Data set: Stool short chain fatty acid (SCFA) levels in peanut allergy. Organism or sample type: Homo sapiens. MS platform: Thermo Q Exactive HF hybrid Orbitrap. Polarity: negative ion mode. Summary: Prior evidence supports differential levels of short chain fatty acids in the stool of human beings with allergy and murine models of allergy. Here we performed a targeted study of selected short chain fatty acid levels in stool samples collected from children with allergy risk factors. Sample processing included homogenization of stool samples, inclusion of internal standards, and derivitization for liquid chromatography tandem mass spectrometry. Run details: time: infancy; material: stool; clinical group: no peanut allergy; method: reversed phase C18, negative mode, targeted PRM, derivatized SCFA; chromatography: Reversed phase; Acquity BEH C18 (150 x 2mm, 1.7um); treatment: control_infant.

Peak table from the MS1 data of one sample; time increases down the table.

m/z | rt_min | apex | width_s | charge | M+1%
305.0644 | 5.88 | 3.5e4 | 7 | - | -
154.9897 | 5.88 | 1.8e4 | 64 | - | -
199.8991 | 5.88 | 1.3e4 | 6 | - | -
366.8880 | 5.88 | 6.8e3 | 7 | - | -
225.0618 | 5.88 | 5.1e3 | 3 | - | -
190.8880 | 5.88 | 1.1e4 | 33 | - | -
351.1315 | 5.88 | 9.5e3 | 3 | - | -
279.1101 | 5.88 | 9.5e3 | 3 | - | -
396.8824 | 5.88 | 7.3e3 | 35 | - | -
264.9287 | 5.88 | 7.1e3 | 6 | - | -
343.8939 | 5.88 | 7.1e3 | 4 | - | -
181.9371 | 5.89 | 1.0e4 | 40 | - | -
171.9404 | 5.89 | 6.0e3 | 4 | - | -
184.9181 | 5.89 | 5.1e3 | 2 | - | -
248.9096 | 5.89 | 5.0e3 | 2 | - | -
182.9211 | 5.89 | 1.2e4 | 3 | - | -
207.8365 | 5.89 | 1.1e4 | 30 | - | -
302.0456 | 5.89 | 9.6e3 | 3 | - | -
163.0393 | 5.89 | 5.8e3 | 2 | - | -
469.9136 | 5.90 | 8.3e3 | 62 | - | -
224.8828 | 5.90 | 5.7e3 | 6 | - | -
252.0991 | 5.90 | 3.1e4 | 4 | 1 | 14
170.9848 | 5.90 | 2.1e4 | 67 | - | -
224.9132 | 5.90 | 7.5e3 | 50 | - | -
168.9232 | 5.90 | 6.6e3 | 52 | - | -
315.0952 | 5.90 | 6.3e3 | 3 | - | -
351.0952 | 5.90 | 5.6e3 | 2 | - | -
294.9152 | 5.91 | 5.8e3 | 28 | - | -
267.8482 | 5.91 | 5.3e3 | 13 | - | -
244.9603 | 5.91 | 5.2e3 | 3 | - | -
365.8894 | 5.91 | 1.3e4 | 5 | - | -
166.0138 | 5.91 | 8.0e3 | 19 | - | -
166.9426 | 5.91 | 6.7e3 | 20 | - | -
214.8918 | 5.92 | 1.2e4 | 48 | - | -
182.9209 | 5.92 | 1.2e4 | 1 | - | -
351.9013 | 5.92 | 7.6e3 | 30 | - | -
355.8938 | 5.92 | 5.1e3 | 7 | - | -
276.9225 | 5.92 | 5.4e3 | 15 | - | -
215.8683 | 5.93 | 2.6e4 | 62 | - | -
346.1161 | 5.93 | 1.7e4 | 3 | - | -
222.0883 | 5.93 | 6.0e3 | 20 | - | -
235.9884 | 5.93 | 5.6e3 | 5 | - | -
259.9195 | 5.93 | 5.5e3 | 19 | - | -
182.9211 | 5.94 | 1.3e4 | 8 | - | -
309.8568 | 5.94 | 9.1e3 | 63 | - | -
196.9463 | 5.94 | 8.0e3 | 4 | - | -
280.9385 | 5.94 | 5.2e3 | 2 | - | -
265.8902 | 5.94 | 1.7e4 | 56 | - | -
254.9266 | 5.94 | 6.7e3 | 47 | - | -
189.0528 | 5.94 | 5.1e3 | 10 | - | -
236.9122 | 5.94 | 5.0e3 | 3 | - | -
172.9820 | 5.95 | 6.8e3 | 12 | - | -
434.8733 | 5.95 | 5.0e3 | 14 | - | -
339.9122 | 5.96 | 7.5e3 | 12 | - | -
291.8654 | 5.96 | 6.2e3 | 36 | - | -
187.8731 | 5.96 | 5.0e3 | 16 | - | -
180.9230 | 5.96 | 3.3e4 | 63 | - | -
301.9186 | 5.96 | 2.2e4 | 68 | - | -
343.8675 | 5.96 | 1.5e4 | 65 | - | -
379.0635 | 5.96 | 1.2e4 | 3 | - | -
171.0194 | 5.96 | 6.7e3 | 30 | - | -
239.1230 | 5.96 | 5.6e3 | 3 | - | -
439.9782 | 5.96 | 5.3e3 | 3 | - | -
288.9149 | 5.96 | 5.1e3 | 12 | - | -
377.0664 | 5.96 | 3.6e4 | 3 | - | -
200.9974 | 5.96 | 3.0e4 | 5 | - | -
172.9407 | 5.96 | 2.8e4 | 13 | - | -
477.0646 | 5.96 | 9.9e3 | 4 | - | -
180.8122 | 5.96 | 8.3e3 | 4 | - | -
323.9096 | 5.96 | 8.1e3 | 58 | - | -
437.9805 | 5.96 | 8.1e3 | 2 | - | -
265.8512 | 5.96 | 7.5e3 | 60 | - | -
471.0477 | 5.96 | 6.6e3 | 3 | - | -
226.9007 | 5.96 | 6.0e3 | 3 | - | -
240.9247 | 5.96 | 5.2e3 | 2 | - | -
189.1319 | 5.97 | 3.2e4 | 3 | - | -
455.0828 | 5.97 | 1.6e4 | 3 | - | -
196.9214 | 5.97 | 8.6e3 | 11 | - | -
257.1201 | 5.97 | 8.6e3 | 3 | - | -
196.8846 | 5.97 | 6.6e3 | 12 | - | -
207.9758 | 5.97 | 5.4e3 | 15 | - | -
462.2481 | 5.97 | 5.2e3 | 2 | - | -
416.2422 | 5.98 | 1.6e4 | 2 | - | -
221.1043 | 5.98 | 9.3e3 | 3 | - | -
392.8469 | 5.98 | 5.9e3 | 13 | - | -
249.0307 | 5.98 | 5.6e3 | 20 | - | -
277.0945 | 5.98 | 7.0e3 | 3 | - | -
323.1001 | 5.98 | 5.1e3 | 2 | - | -
305.9179 | 5.99 | 1.4e4 | 66 | - | -
180.8123 | 5.99 | 8.2e3 | 10 | - | -
340.0903 | 5.99 | 7.3e3 | 2 | - | -
290.8738 | 5.99 | 6.4e3 | 9 | - | -
265.9279 | 5.99 | 5.9e3 | 7 | - | -
333.8960 | 5.99 | 5.5e3 | 4 | - | -
174.9967 | 5.99 | 2.4e4 | 9 | - | -
277.9145 | 5.99 | 1.3e4 | 64 | - | -
181.0155 | 5.99 | 1.2e4 | 5 | - | -
235.9906 | 5.99 | 1.2e4 | 9 | - | -
170.8703 | 5.99 | 6.5e3 | 52 | - | -
390.8926 | 5.99 | 6.4e3 | 2 | - | -
256.9373 | 6.00 | 6.4e3 | 2 | - | -
433.8372 | 6.00 | 5.9e3 | 11 | - | -
161.8933 | 6.00 | 5.6e3 | 29 | - | -
293.1260 | 6.00 | 1.6e4 | 3 | - | -
284.9323 | 6.00 | 5.6e3 | 9 | - | -
196.9465 | 6.01 | 1.0e4 | 2 | - | -
356.1218 | 6.01 | 6.7e3 | 2 | - | -
280.9385 | 6.01 | 5.4e3 | 11 | - | -
324.9085 | 6.01 | 5.4e3 | 12 | - | -
216.9370 | 6.01 | 5.8e3 | 16 | - | -
174.9158 | 6.02 | 1.2e4 | 4 | - | -
457.0228 | 6.02 | 6.5e3 | 3 | - | -
496.1070 | 6.02 | 1.6e4 | 3 | - | -
361.1292 | 6.02 | 1.3e4 | 3 | - | -
474.1248 | 6.02 | 1.1e4 | 3 | - | -
365.8893 | 6.02 | 1.0e4 | 2 | - | -
458.0307 | 6.02 | 7.3e3 | 2 | - | -
411.8553 | 6.02 | 5.2e3 | 6 | - | -
396.1085 | 6.03 | 2.5e4 | 3 | 1 | 16
490.0901 | 6.03 | 9.1e3 | 3 | - | -
198.9222 | 6.03 | 5.4e3 | 10 | - | -
355.8938 | 6.03 | 5.4e3 | 11 | - | -
415.8672 | 6.03 | 5.4e3 | 2 | - | -
217.8654 | 6.03 | 1.8e4 | 62 | - | -
420.8602 | 6.03 | 6.7e3 | 25 | - | -
367.1012 | 6.04 | 8.5e3 | 2 | - | -
304.1055 | 6.04 | 6.5e3 | 2 | - | -
384.8629 | 6.04 | 6.3e3 | 13 | - | -
283.9295 | 6.04 | 5.7e3 | 7 | - | -
354.8960 | 6.04 | 6.5e3 | 5 | - | -
350.1111 | 6.04 | 6.0e3 | 3 | - | -
265.1309 | 6.05 | 2.8e4 | 2 | 1 | 18
493.2690 | 6.05 | 1.5e4 | 3 | - | -
235.9624 | 6.05 | 5.7e3 | 8 | - | -
239.1229 | 6.05 | 5.2e3 | 8 | - | -
441.8932 | 6.06 | 5.2e3 | 4 | - | -
190.9041 | 6.06 | 5.2e3 | 2 | - | -
174.9141 | 6.06 | 2.6e4 | 15 | - | -
174.9979 | 6.06 | 1.5e4 | 4 | - | -
180.9291 | 6.06 | 1.3e4 | 21 | - | -
199.8992 | 6.06 | 1.1e4 | 12 | - | -
207.8776 | 6.06 | 6.4e3 | 28 | - | -
248.8906 | 6.06 | 5.5e3 | 4 | - | -
237.9561 | 6.06 | 5.1e3 | 10 | - | -
185.9156 | 6.06 | 5.2e3 | 5 | - | -
182.9210 | 6.07 | 1.4e4 | 2 | - | -
235.8615 | 6.07 | 1.3e4 | 21 | - | -
164.8948 | 6.07 | 5.3e3 | 36 | - | -
293.8852 | 6.07 | 1.5e4 | 64 | - | -
194.9663 | 6.07 | 6.1e3 | 21 | - | -
166.9072 | 6.08 | 9.7e3 | 21 | - | -
295.8821 | 6.08 | 5.3e3 | 8 | - | -
309.8800 | 6.08 | 5.0e3 | 4 | - | -
294.0736 | 6.08 | 1.5e4 | 3 | - | -
240.9942 | 6.09 | 8.8e3 | 3 | - | -
267.0819 | 6.09 | 6.3e3 | 4 | - | -
347.1374 | 6.09 | 6.0e3 | 1 | - | -
156.9868 | 6.09 | 5.8e3 | 14 | - | -
333.8951 | 6.09 | 5.7e3 | 3 | - | -
314.0821 | 6.09 | 5.6e3 | 2 | - | -
186.1130 | 6.09 | 7.5e3 | 3 | - | -
261.8926 | 6.10 | 5.3e3 | 3 | - | -
284.1416 | 6.10 | 1.7e4 | 3 | - | -
334.0663 | 6.10 | 9.3e3 | 3 | - | -
282.9540 | 6.10 | 9.2e3 | 38 | - | -
292.8707 | 6.10 | 6.1e3 | 22 | - | -
300.9202 | 6.10 | 5.4e3 | 4 | - | -
178.9935 | 6.10 | 5.1e3 | 30 | - | -
184.9498 | 6.10 | 5.2e3 | 7 | - | -
182.9212 | 6.11 | 1.3e4 | 9 | - | -
192.9706 | 6.11 | 7.1e3 | 43 | - | -
196.8846 | 6.11 | 5.9e3 | 38 | - | -
153.9960 | 6.12 | 1.4e4 | 3 | - | -
365.8892 | 6.12 | 9.7e3 | 2 | - | -
199.8992 | 6.12 | 9.0e3 | 5 | - | -
374.1474 | 6.12 | 8.5e3 | 3 | - | -
390.8925 | 6.12 | 5.8e3 | 20 | - | -
301.9415 | 6.12 | 5.8e3 | 3 | - | -
183.9126 | 6.12 | 5.3e3 | 9 | - | -
242.8761 | 6.13 | 7.7e3 | 21 | - | -
279.1102 | 6.13 | 7.4e3 | 2 | - | -
366.8880 | 6.13 | 6.0e3 | 38 | - | -
389.1241 | 6.13 | 1.3e4 | 3 | - | -
416.1432 | 6.13 | 9.8e3 | 3 | - | -
180.8129 | 6.13 | 7.5e3 | 7 | - | -
237.9245 | 6.13 | 7.3e3 | 62 | - | -
315.0952 | 6.13 | 6.8e3 | 3 | - | -
154.9458 | 6.13 | 5.4e3 | 3 | - | -
165.9299 | 6.13 | 5.1e3 | 12 | - | -
421.1349 | 6.14 | 7.1e3 | 3 | - | -
267.8482 | 6.14 | 5.0e3 | 4 | - | -
324.9430 | 6.15 | 6.5e3 | 30 | - | -
290.8738 | 6.15 | 6.3e3 | 16 | - | -
346.1162 | 6.15 | 6.3e3 | 3 | - | -
308.9074 | 6.15 | 5.9e3 | 25 | - | -
329.8389 | 6.15 | 5.8e3 | 5 | - | -
222.9835 | 6.15 | 7.2e3 | 40 | - | -
214.9484 | 6.15 | 5.9e3 | 52 | - | -
231.9555 | 6.15 | 5.3e3 | 22 | - | -
160.9147 | 6.15 | 5.2e3 | 5 | - | -
380.9234 | 6.15 | 5.1e3 | 9 | - | -
239.0537 | 6.16 | 5.9e3 | 13 | - | -
317.8926 | 6.16 | 5.6e3 | 6 | - | -
191.1446 | 6.16 | 1.0e4 | 2 | - | -
373.2561 | 6.16 | 7.3e3 | 2 | - | -
343.8940 | 6.17 | 6.5e3 | 19 | - | -
422.0145 | 6.18 | 7.6e3 | 2 | - | -
244.8882 | 6.18 | 6.4e3 | 40 | - | -
256.9373 | 6.18 | 6.1e3 | 10 | - | -
177.9516 | 6.18 | 5.8e3 | 45 | - | -
389.1021 | 6.18 | 1.2e4 | 3 | - | -
199.8992 | 6.18 | 1.1e4 | 4 | - | -
377.1109 | 6.18 | 1.0e4 | 3 | - | -
239.1230 | 6.18 | 5.9e3 | 25 | - | -
336.1684 | 6.18 | 5.2e3 | 2 | - | -
406.0923 | 6.19 | 1.5e4 | 3 | - | -
423.0084 | 6.19 | 1.4e4 | 3 | - | -
333.8955 | 6.19 | 7.2e3 | 15 | - | -
407.2056 | 6.19 | 2.7e4 | 3 | 1 | 19
388.8918 | 6.19 | 1.1e4 | 22 | - | -
384.1103 | 6.19 | 7.9e3 | 2 | - | -
237.8976 | 6.19 | 6.1e3 | 10 | - | -
241.1023 | 6.20 | 1.2e4 | 3 | - | -
196.9461 | 6.20 | 7.9e3 | 5 | - | -
225.9156 | 6.20 | 7.8e3 | 51 | - | -
284.9323 | 6.20 | 5.6e3 | 2 | - | -
171.0657 | 6.20 | 2.9e4 | 49 | - | -
174.9974 | 6.20 | 2.3e4 | 4 | - | -
235.9915 | 6.20 | 1.2e4 | 5 | - | -
181.0165 | 6.20 | 1.1e4 | 5 | - | -
470.2012 | 6.20 | 8.3e3 | 3 | - | -
243.0109 | 6.20 | 6.5e3 | 9 | - | -
400.9099 | 6.20 | 6.4e3 | 13 | - | -
207.9850 | 6.20 | 5.9e3 | 4 | - | -
259.9196 | 6.20 | 5.6e3 | 3 | - | -
468.8976 | 6.20 | 5.3e3 | 3 | - | -
334.8811 | 6.20 | 5.2e3 | 3 | - | -
280.9386 | 6.20 | 5.1e3 | 7 | - | -
238.0834 | 6.21 | 2.0e4 | 3 | - | -
295.0509 | 6.21 | 1.6e4 | 3 | - | -
384.8630 | 6.21 | 5.9e3 | 5 | - | -
271.9022 | 6.21 | 5.1e3 | 15 | - | -
414.8905 | 6.21 | 7.5e3 | 53 | - | -
355.8938 | 6.21 | 5.8e3 | 24 | - | -
189.0528 | 6.22 | 5.5e3 | 9 | - | -
279.0738 | 6.23 | 9.7e3 | 3 | - | -
489.8302 | 6.23 | 6.4e3 | 29 | - | -
185.0063 | 6.23 | 6.7e3 | 58 | - | -
271.9247 | 6.23 | 6.0e3 | 35 | - | -
237.9561 | 6.23 | 5.6e3 | 11 | - | -
298.8877 | 6.23 | 5.3e3 | 4 | - | -
219.9499 | 6.23 | 5.2e3 | 5 | - | -
263.1503 | 6.24 | 9.5e3 | 35 | - | -
280.0078 | 6.24 | 5.9e3 | 6 | - | -
222.0883 | 6.24 | 5.1e3 | 6 | - | -
199.8992 | 6.24 | 1.1e4 | 7 | - | -
354.9672 | 6.24 | 5.3e3 | 2 | - | -
174.9144 | 6.24 | 2.6e4 | 8 | - | -
215.0097 | 6.24 | 2.6e4 | 1 | - | -
353.9592 | 6.24 | 1.8e4 | 3 | - | -
320.0640 | 6.24 | 1.1e4 | 3 | - | -
355.9569 | 6.24 | 1.0e4 | 3 | - | -
325.0559 | 6.24 | 6.3e3 | 3 | - | -
224.8828 | 6.24 | 5.7e3 | 25 | - | -
261.1347 | 6.25 | 8.1e3 | 26 | - | -
285.9272 | 6.25 | 5.2e3 | 5 | - | -
248.8912 | 6.25 | 5.2e3 | 21 | - | -
166.9426 | 6.26 | 6.0e3 | 41 | - | -
180.9293 | 6.26 | 1.2e4 | 8 | - | -
317.8925 | 6.26 | 6.1e3 | 6 | - | -
242.8762 | 6.27 | 6.7e3 | 8 | - | -
294.0736 | 6.27 | 6.3e3 | 3 | - | -
228.9941 | 6.27 | 5.7e3 | 6 | - | -
309.0845 | 6.27 | 1.5e4 | 3 | - | -
276.9223 | 6.27 | 6.1e3 | 3 | - | -
318.8753 | 6.27 | 5.6e3 | 4 | - | -
365.8893 | 6.27 | 9.7e3 | 3 | - | -
299.0557 | 6.27 | 8.4e3 | 2 | - | -
180.8129 | 6.27 | 6.9e3 | 7 | - | -
190.9041 | 6.27 | 6.3e3 | 9 | - | -
382.9120 | 6.27 | 5.6e3 | 7 | - | -
185.9156 | 6.27 | 5.0e3 | 10 | - | -
182.9212 | 6.28 | 1.2e4 | 4 | - | -
209.9188 | 6.28 | 8.2e3 | 23 | - | -
326.0746 | 6.28 | 7.6e3 | 3 | - | -
347.1001 | 6.28 | 5.7e3 | 2 | - | -
165.9300 | 6.28 | 5.4e3 | 5 | - | -
388.9134 | 6.29 | 5.0e3 | 5 | - | -
278.1150 | 6.30 | 1.3e4 | 3 | - | -
327.8974 | 6.30 | 6.5e3 | 6 | - | -
336.1683 | 6.30 | 6.5e3 | 2 | - | -
166.0137 | 6.30 | 5.6e3 | 4 | - | -
332.9325 | 6.30 | 5.4e3 | 4 | - | -
295.8821 | 6.30 | 5.4e3 | 11 | - | -
322.1153 | 6.31 | 1.0e4 | 3 | - | -
383.0303 | 6.31 | 9.9e3 | 3 | - | -
398.1348 | 6.31 | 8.3e3 | 4 | - | -
199.0584 | 6.31 | 6.4e3 | 3 | - | -
302.0786 | 6.31 | 5.6e3 | 3 | - | -
288.9149 | 6.31 | 5.5e3 | 8 | - | -
235.8617 | 6.31 | 1.2e4 | 8 | - | -
296.0891 | 6.31 | 8.7e3 | 4 | - | -
252.0991 | 6.31 | 6.3e3 | 4 | - | -
415.8673 | 6.31 | 6.1e3 | 23 | - | -
334.8810 | 6.31 | 5.3e3 | 1 | - | -
352.1292 | 6.32 | 1.7e4 | 3 | - | -
283.1353 | 6.32 | 9.6e3 | 3 | - | -
320.1183 | 6.32 | 2.9e4 | 3 | - | -
287.0789 | 6.32 | 1.8e4 | 3 | - | -
381.0325 | 6.32 | 1.1e4 | 3 | - | -
344.1104 | 6.32 | 8.4e3 | 3 | - | -
222.9061 | 6.32 | 5.2e3 | 14 | - | -
261.8926 | 6.32 | 5.1e3 | 3 | - | -
174.9968 | 6.33 | 2.4e4 | 5 | - | -
235.9910 | 6.33 | 1.2e4 | 22 | - | -
362.1476 | 6.33 | 9.3e3 | 3 | - | -
181.0161 | 6.33 | 1.2e4 | 3 | - | -
350.1475 | 6.33 | 5.8e3 | 2 | - | -
315.0871 | 6.33 | 8.9e3 | 3 | - | -
216.9665 | 6.33 | 7.5e3 | 37 | - | -
196.9465 | 6.34 | 8.4e3 | 12 | - | -
294.1213 | 6.34 | 6.5e3 | 2 | - | -
204.9366 | 6.34 | 5.1e3 | 20 | - | -
182.9210 | 6.34 | 1.1e4 | 7 | - | -
343.8940 | 6.34 | 6.1e3 | 36 | - | -
172.8673 | 6.35 | 5.0e3 | 2 | - | -
342.1059 | 6.35 | 2.2e4 | 3 | - | -
222.9194 | 6.36 | 5.2e3 | 7 | - | -
453.9271 | 6.36 | 5.1e3 | 17 | - | -
377.8443 | 6.36 | 5.2e3 | 9 | - | -
199.8989 | 6.37 | 1.0e4 | 2 | - | -
348.1682 | 6.37 | 9.0e3 | 2 | - | -
294.9152 | 6.37 | 5.1e3 | 6 | - | -
365.8893 | 6.37 | 1.2e4 | 3 | - | -
337.1159 | 6.37 | 9.2e3 | 3 | - | -
240.9248 | 6.37 | 5.7e3 | 3 | - | -
367.9070 | 6.37 | 1.0e4 | 33 | - | -
301.9347 | 6.37 | 8.3e3 | 47 | - | -
356.9245 | 6.37 | 5.8e3 | 7 | - | -
292.8707 | 6.38 | 5.6e3 | 11 | - | -
323.9386 | 6.38 | 5.2e3 | 6 | - | -
162.8384 | 6.38 | 5.0e3 | 22 | - | -
389.8922 | 6.38 | 9.3e3 | 54 | - | -
278.0785 | 6.38 | 7.1e3 | 4 | - | -
237.9077 | 6.38 | 5.3e3 | 13 | - | -
266.0786 | 6.39 | 3.0e4 | 3 | 1 | 12
220.0363 | 6.39 | 2.5e4 | 3 | - | -
180.9301 | 6.39 | 9.9e3 | 5 | - | -
187.8731 | 6.39 | 5.3e3 | 9 | - | -
281.8551 | 6.40 | 5.3e3 | 2 | - | -
156.9150 | 6.40 | 5.2e3 | 5 | - | -
395.9618 | 6.40 | 5.5e3 | 8 | - | -
174.9971 | 6.41 | 2.1e4 | 2 | - | -
367.2182 | 6.41 | 1.1e4 | 2 | - | -
161.8933 | 6.41 | 5.9e3 | 8 | - | -
272.9445 | 6.41 | 5.9e3 | 54 | - | -
219.9499 | 6.41 | 5.5e3 | 4 | - | -
199.8991 | 6.41 | 1.0e4 | 2 | - | -
259.9193 | 6.41 | 5.4e3 | 8 | - | -
173.1178 | 6.41 | 5.4e3 | 14 | - | -
252.0264 | 6.42 | 6.4e3 | 8 | - | -
199.0972 | 6.42 | 5.6e3 | 9 | - | -
443.8317 | 6.42 | 5.0e3 | 5 | - | -
364.1997 | 6.42 | 6.0e3 | 2 | - | -
171.9404 | 6.42 | 6.0e3 | 51 | - | -
280.9385 | 6.43 | 5.7e3 | 10 | - | -
171.0194 | 6.44 | 6.5e3 | 13 | - | -
191.1445 | 6.44 | 8.4e3 | 2 | - | -
294.0736 | 6.44 | 6.2e3 | 2 | - | -
318.8753 | 6.44 | 5.9e3 | 10 | - | -
166.0137 | 6.44 | 6.3e3 | 12 | - | -
201.9058 | 6.44 | 6.0e3 | 8 | - | -
256.9374 | 6.44 | 5.8e3 | 8 | - | -
292.0580 | 6.45 | 1.8e4 | 3 | - | -
222.0883 | 6.45 | 5.5e3 | 31 | - | -
224.8828 | 6.45 | 5.5e3 | 11 | - | -
199.8991 | 6.45 | 9.0e3 | 3 | - | -
365.8893 | 6.46 | 1.1e4 | 4 | - | -
275.1142 | 6.46 | 5.1e3 | 7 | - | -
305.0896 | 6.47 | 1.3e4 | 4 | - | -
362.9516 | 6.48 | 3.0e4 | 3 | - | -
174.9146 | 6.48 | 2.6e4 | 13 | - | -
220.0726 | 6.48 | 2.2e4 | 3 | - | -
199.8993 | 6.48 | 1.3e4 | 6 | - | -
235.8621 | 6.48 | 1.2e4 | 13 | - | -
180.9293 | 6.48 | 1.1e4 | 9 | - | -
393.2264 | 6.48 | 1.0e4 | 3 | - | -
207.8780 | 6.48 | 5.8e3 | 14 | - | -
332.0506 | 6.48 | 2.6e4 | 3 | - | -
363.9599 | 6.48 | 1.3e4 | 3 | - | -
300.0396 | 6.48 | 7.0e3 | 3 | - | -
308.9074 | 6.48 | 6.1e3 | 35 | - | -
156.9868 | 6.48 | 5.7e3 | 32 | - | -
198.9222 | 6.48 | 5.2e3 | 16 | - | -
361.9621 | 6.49 | 1.6e4 | 3 | - | -
364.9491 | 6.49 | 7.7e3 | 2 | - | -
378.0562 | 6.49 | 5.8e3 | 3 | - | -
400.0382 | 6.49 | 6.1e3 | 3 | - | -
295.8821 | 6.49 | 5.4e3 | 13 | - | -
390.8925 | 6.50 | 5.9e3 | 4 | - | -
